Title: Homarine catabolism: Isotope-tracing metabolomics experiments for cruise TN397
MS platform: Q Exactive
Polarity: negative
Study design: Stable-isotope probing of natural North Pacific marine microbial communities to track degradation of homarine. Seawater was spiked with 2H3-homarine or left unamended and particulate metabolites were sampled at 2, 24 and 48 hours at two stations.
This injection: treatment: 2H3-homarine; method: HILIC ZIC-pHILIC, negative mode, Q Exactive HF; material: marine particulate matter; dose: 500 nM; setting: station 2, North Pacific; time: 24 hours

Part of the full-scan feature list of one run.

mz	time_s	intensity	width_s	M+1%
83.0433	224	7.4e4	26	-
154.0614	224	7.1e4	10	-
93.0276	224	7.0e4	16	-
99.0553	224	6.4e4	14	-
243.0999	224	6.3e4	23	-
139.0616	224	5.5e4	6	-
126.0299	224	5.4e4	30	-
129.0296	224	5.2e4	11	-
251.1046	224	4.8e4	5	-
237.0892	224	4.4e4	8	-
155.0012	225	6.6e4	16	-
114.0551	225	5.1e4	12	-
473.2832	225	4.6e4	11	-
149.0541	225	4.4e4	24	-
103.0390	226	2.1e5	22	-
117.0911	227	6.8e4	37	-
151.0505	227	5.0e4	12	-
87.0076	229	2.5e5	31	-
134.0462	229	2.1e5	9	-
187.1084	229	1.1e5	20	-
238.1277	229	5.7e4	24	-
61.0270	230	1.0e5	12	-
61.0366	230	8.7e4	5	-
111.0077	230	5.7e4	41	-
134.8938	230	4.8e4	16	-
61.0431	233	5.5e4	7	-
117.0197	235	1.2e5	15	-
135.9701	235	1.0e5	11	-
211.0736	235	7.9e4	16	-
169.0513	235	6.9e4	15	-
201.0890	235	6.2e4	13	-
146.0545	235	5.5e4	11	-
215.0932	235	4.4e4	7	-
94.0369	235	4.2e4	6	-
107.0491	236	6.1e4	6	-
211.9118	236	5.5e4	5	-
213.0892	237	1.3e5	16	-
221.1545	237	5.9e4	35	-
125.0711	237	5.8e4	9	-
99.0077	237	4.9e4	21	-
131.0435	237	4.5e4	15	-
179.0933	237	4.4e4	7	-
160.0702	237	4.2e4	13	-
207.0660	237	1.4e5	17	-
61.0359	237	1.4e5	9	-
152.0380	237	8.2e4	4	-
336.3278	237	7.1e4	19	-
134.0544	237	6.7e4	18	-
244.1307	237	6.3e4	10	-
211.0974	237	5.8e4	5	-
220.0836	237	5.3e4	16	-
112.9845	237	4.8e4	13	-
96.9763	238	2.3e5	69	-
72.9919	238	8.0e4	15	-
80.0243	238	7.7e4	5	-
218.1044	238	6.0e4	19	-
193.0727	238	5.6e4	12	-
191.0570	238	5.5e4	11	-
108.0446	238	4.9e4	23	-
99.0189	239	2.4e5	9	-
116.0344	239	6.7e4	11	-
68.0243	240	5.6e4	12	-
115.0390	242	3.5e5	30	-
112.0142	242	4.5e4	16	-
87.0188	244	8.1e4	16	-
134.0463	245	1.2e5	7	-
139.9372	245	5.2e4	15	-
111.0190	246	3.7e5	28	-
134.8937	246	4.7e4	15	-
143.0355	247	6.6e4	10	-
124.0587	247	4.4e4	23	-
78.9177	247	7.7e4	33	-
107.0491	247	6.6e4	14	-
149.0825	248	4.5e4	12	-
213.0884	249	6.6e4	7	-
116.9334	249	5.2e4	5	-
99.0553	249	4.7e4	16	-
129.0184	250	1.4e5	34	-
214.0807	250	1.1e5	26	-
122.0238	251	5.7e4	16	-
226.9382	252	4.6e4	15	-
157.0115	254	5.8e4	16	-
121.0397	255	3.8e5	9	-
146.0716	255	3.5e5	6	-
116.0244	255	3.4e5	6	-
161.0826	255	2.7e5	6	-
94.0287	255	2.7e5	5	-
158.0465	255	2.5e5	4	-
119.0605	255	2.4e5	9	-
148.0621	255	2.3e5	10	-
161.0462	255	2.2e5	4	-
165.0775	255	2.0e5	6	-
123.0666	255	1.9e5	6	-
164.0459	255	1.8e5	7	-
204.0888	255	1.7e5	5	-
120.0193	255	1.7e5	6	-
213.0892	255	1.7e5	7	-
95.0604	255	1.7e5	4	-
140.0457	255	1.6e5	5	-
119.0353	255	1.4e5	5	-
191.0569	255	1.4e5	5	-
142.0402	255	1.4e5	17	-
115.0292	255	1.3e5	5	-
122.0714	255	1.2e5	9	-
149.0825	255	1.2e5	3	-
193.0728	255	1.2e5	6	-
174.0667	255	1.2e5	9	-
199.0735	255	1.2e5	29	-
210.0783	255	1.1e5	9	-
110.0237	255	1.1e5	28	-
155.0355	255	1.1e5	8	-
93.0194	255	1.0e5	12	-
178.0729	255	9.9e4	9	-
147.0556	255	9.4e4	9	-
96.0444	255	9.1e4	5	-
196.0625	255	9.0e4	17	-
134.0589	255	9.0e4	13	-
117.0448	255	8.8e4	40	-
178.0617	255	8.8e4	5	-
180.0774	255	8.6e4	6	-
93.0276	255	6.9e4	39	-
139.0617	255	6.5e4	12	-
172.0703	255	6.5e4	25	-
228.0698	255	4.4e4	9	-
61.0037	256	7.8e4	20	-
189.0890	257	5.3e4	17	-
123.9645	257	4.1e4	13	-
61.0270	258	1.1e5	9	-
100.0030	258	9.7e4	49	-
199.1702	258	7.3e4	10	-
109.9410	258	5.6e4	41	-
238.1280	258	5.6e4	8	-
151.0392	258	4.8e4	12	-
79.9562	258	4.3e4	7	-
114.9353	258	9.9e4	36	-
183.0671	260	1.1e5	37	-
93.0002	261	4.4e4	12	-
95.9750	262	7.8e4	89	-
172.9574	263	1.2e5	42	-
61.9981	265	1.1e5	11	-
115.0291	265	9.1e4	34	-
248.7664	265	5.4e4	9	-
235.9533	266	5.0e4	10	-
244.1305	266	4.5e4	15	-
177.0776	267	4.4e5	9	-
162.0666	267	4.1e5	10	-
61.0174	267	4.1e5	19	-
134.0714	267	3.8e5	17	-
149.0460	267	3.7e5	9	-
172.0622	267	3.6e5	16	-
125.0346	267	3.4e5	9	-
202.0731	267	3.3e5	5	-
189.0778	267	3.3e5	8	-
160.0621	267	3.1e5	9	-
225.0892	267	3.0e5	4	-
162.0778	267	2.8e5	9	-
84.0192	267	2.8e5	12	-
200.0938	267	2.7e5	5	-
161.0461	267	2.5e5	8	-
94.0400	267	2.4e5	8	-
119.0241	267	2.3e5	7	-
174.0779	267	2.3e5	17	-
187.0621	267	2.2e5	6	-
198.0782	267	2.2e5	20	-
96.9590	267	2.2e5	7	-
104.0243	267	2.1e5	20	-
152.0457	267	2.1e5	10	-
192.0886	267	2.1e5	4	-
119.0478	267	2.0e5	4	-
249.9703	267	1.9e5	346	-
135.0554	267	1.9e5	8	-
126.0663	267	1.8e5	5	-
184.0623	267	1.8e5	7	-
139.0504	267	1.8e5	5	-
164.0822	267	1.8e5	7	-
151.0616	267	1.7e5	11	-
213.0891	267	1.7e5	10	-
190.0730	267	1.7e5	10	-
139.0616	267	1.6e5	7	-
112.0396	267	1.6e5	5	-
204.0886	267	1.6e5	6	-
110.0713	267	1.6e5	4	-
115.0503	267	1.5e5	7	-
149.0825	267	1.5e5	6	-
117.0197	267	1.5e5	7	-
218.1044	267	1.5e5	5	-
94.0035	267	1.4e5	14	-
191.0933	267	1.4e5	14	-
146.0464	267	1.4e5	9	-
201.0778	267	1.4e5	11	-
256.2365	267	1.4e5	249	-
147.0304	267	1.4e5	7	-
141.0660	267	1.3e5	8	-
152.0821	267	1.3e5	4	-
201.0888	267	1.3e5	4	-
123.0190	267	1.2e5	14	-
154.0614	267	1.2e5	6	-
193.0728	267	1.2e5	7	-
178.0729	267	1.1e5	7	-
228.0888	267	1.1e5	17	-
178.0616	267	1.1e5	10	-
176.0571	267	1.1e5	6	-
203.0934	267	1.1e5	18	-
99.0553	267	1.0e5	17	-
119.0353	267	1.0e5	19	-
97.0508	267	1.0e5	6	-
137.0711	267	1.0e5	7	-
243.0999	267	9.9e4	16	-
205.0724	267	9.9e4	9	-
150.0301	267	9.7e4	18	-
200.0574	267	9.4e4	13	-
108.0445	267	9.2e4	16	-
68.0243	267	9.1e4	36	-
87.0188	267	8.6e4	23	-
241.0844	267	8.2e4	6	-
176.0935	267	8.1e4	10	-
151.0505	267	8.0e4	34	-
119.0434	267	7.9e4	6	-
230.1047	267	7.7e4	16	-
191.0571	267	6.0e4	7	-
137.0540	267	5.9e4	8	-
78.9657	267	5.5e4	7	-
179.0568	268	2.1e5	5	-
98.0348	268	1.9e5	8	-
137.0347	268	1.8e5	7	-
146.0351	268	1.7e5	11	-
112.0506	268	1.3e5	17	-
137.0459	268	1.3e5	19	-
176.0824	268	1.1e5	14	-
61.0368	268	8.1e4	7	-
164.0570	268	8.1e4	8	-
126.0300	268	6.9e4	45	-
96.0192	269	6.8e4	9	-
108.0322	269	6.1e4	6	-
255.1001	269	5.1e4	7	-
165.0408	269	5.1e4	17	-
158.0353	269	4.7e4	7	-
316.7397	270	7.1e4	8	-
80.0242	270	1.1e5	19	-
117.0911	270	6.1e4	13	-
273.0766	271	1.1e5	14	-
63.9914	273	3.7e5	14	-
209.9488	274	3.1e5	12	-
146.9651	274	2.0e5	14	-
123.9618	274	5.5e4	17	-
96.0444	275	5.2e4	7	-
62.9842	276	2.0e5	15	-
61.9780	276	1.1e5	9	-
61.0042	276	8.8e4	23	-
61.1153	277	2.7e5	34	-
186.0780	278	4.4e5	19	-
146.0545	278	1.2e5	17	-
213.0894	278	1.1e5	5	-
109.0509	278	1.1e5	5	-
149.0825	278	1.0e5	23	-
169.0514	278	9.5e4	12	-
93.0276	278	8.4e4	9	-
93.0447	278	8.4e4	17	-
222.0632	278	7.5e4	14	-
62.9913	278	7.3e4	5	-
93.0196	278	5.9e4	14	-
151.0392	278	4.8e4	7	-
239.1401	278	4.8e4	17	-
61.8612	278	4.5e4	5	-
61.0272	279	1.3e5	20	-
61.9783	279	7.5e4	8	-
78.9177	279	5.9e4	16	-
61.9981	280	1.2e5	8	-
336.3278	280	6.4e4	33	-
61.9614	281	1.3e5	14	-
235.9536	281	6.4e4	9	-
157.0115	281	5.4e4	17	-
228.0697	281	5.2e4	7	-
213.0737	281	1.0e5	18	-
62.0125	281	9.9e4	18	-
249.1781	281	6.0e4	7	-
111.0078	281	4.2e4	16	-
61.0269	285	1.0e5	6	-
134.0714	286	4.2e5	8	-
107.0240	286	4.1e5	9	-
65.9974	286	4.1e5	8	-
96.0556	286	3.8e5	15	-
99.0189	286	3.7e5	16	-
69.0082	286	2.8e5	13	-
84.0192	286	2.4e5	7	-
61.1153	286	2.4e5	4	-
107.0370	286	1.9e5	9	-
216.0890	286	1.6e5	10	-
94.0036	286	1.5e5	5	-
122.0714	286	1.5e5	5	-
173.0462	286	1.4e5	7	-
80.0242	286	1.3e5	7	-
85.0396	286	1.2e5	5	-
151.0617	286	1.2e5	13	-
93.0447	286	1.0e5	5	-
146.0464	286	1.0e5	8	-
125.0711	286	9.4e4	7	-
166.0617	286	9.2e4	8	-
164.0459	286	9.0e4	11	-
141.0661	286	7.6e4	9	-
196.0625	286	7.5e4	16	-
229.0842	286	7.3e4	5	-
95.9750	286	7.1e4	20	-
131.0435	286	6.6e4	5	-
176.0824	286	6.5e4	11	-
116.0343	286	6.3e4	6	-
96.0193	286	6.0e4	9	-
123.0302	286	5.8e4	8	-
165.0408	286	5.5e4	15	-
148.0701	286	5.3e4	5	-
237.0892	286	4.8e4	7	-
114.0550	286	4.4e4	16	-
180.0774	286	4.1e4	11	-
61.0363	287	1.0e5	9	-
159.0304	287	8.4e4	7	-
176.0572	287	6.7e4	16	-
96.0444	287	6.0e4	14	-
96.9763	288	2.8e5	49	-
84.0080	288	2.2e5	124	-
213.0891	289	1.2e5	11	-
227.1049	290	5.3e4	7	-
189.0889	290	5.0e4	11	-
61.0268	291	7.7e4	5	-
178.0616	291	5.7e4	12	-
91.0390	291	4.6e4	8	-
128.0344	292	1.1e5	5	-
109.9410	292	6.0e4	19	-
108.0323	292	5.1e4	9	-
99.0077	293	5.6e4	21	-
239.1130	293	4.1e4	6	-
213.0738	293	1.2e5	27	-
61.0044	293	1.0e5	19	-
193.0727	293	6.2e4	20	-
179.0568	293	5.2e4	12	-
82.9598	294	6.4e4	30	-
154.9467	294	4.9e4	6	-
80.9157	296	7.4e4	169	-
214.0800	297	8.8e4	29	-
135.0434	298	5.3e4	8	-
61.0011	299	4.1e5	7	-
213.0893	299	9.4e4	15	-
218.1044	299	7.5e4	36	-
238.1278	299	5.8e4	27	-
226.9282	300	4.4e4	15	-
266.0897	302	1.5e5	26	-
293.1766	302	6.5e4	28	-
221.1545	302	5.1e4	9	-
329.0857	303	6.0e4	4	-
170.9962	304	9.7e4	11	-
147.0556	304	5.7e4	11	-
116.9335	304	5.2e4	15	-
165.0741	304	6.5e4	15	-
67.0289	305	4.3e5	4	-
125.0346	305	2.9e5	4	-
160.0509	305	2.1e5	4	-
117.0198	305	1.9e5	4	-
152.0458	305	1.7e5	5	-
96.0080	305	1.7e5	4	-
94.0400	305	1.6e5	5	-
112.0394	305	1.3e5	3	-
72.9919	305	1.1e5	25	-
101.0345	305	1.1e5	5	-
72.0079	305	1.1e5	15	-
179.0569	305	1.0e5	13	-
150.0301	305	9.7e4	21	-
126.0300	305	9.7e4	8	-
151.0506	305	9.5e4	11	-
154.0615	305	9.2e4	8	-
176.0572	305	8.9e4	25	-
80.0243	305	8.3e4	5	-
143.0355	305	8.3e4	18	-
159.0305	305	8.1e4	20	-
123.0303	305	7.8e4	5	-
68.0243	305	7.5e4	48	-
110.0713	305	7.5e4	20	-
112.0142	305	7.4e4	35	-
201.0889	305	7.2e4	14	-
78.9177	305	7.1e4	15	-
200.0573	305	6.8e4	6	-
205.0722	305	6.0e4	28	-
96.0444	305	5.6e4	12	-
108.0323	305	5.3e4	7	-
137.0711	306	6.4e4	21	-
154.9466	306	4.8e4	17	-
196.0625	307	7.3e4	17	-
169.0514	307	6.5e4	13	-
61.0363	309	7.2e4	15	-
61.0271	310	1.0e5	15	-
214.0808	310	9.9e4	25	-
119.0434	310	5.1e4	5	-
141.0660	310	5.0e4	5	-
230.1048	310	4.6e4	11	-
149.0541	310	4.6e4	15	-
135.0435	312	4.9e4	18	-
95.9750	313	7.2e4	13	-
100.0029	314	7.0e4	43	-
131.0434	314	5.5e4	8	-
227.2017	314	5.2e4	13	-
213.0892	314	8.1e4	6	-
151.0393	314	4.7e4	12	-
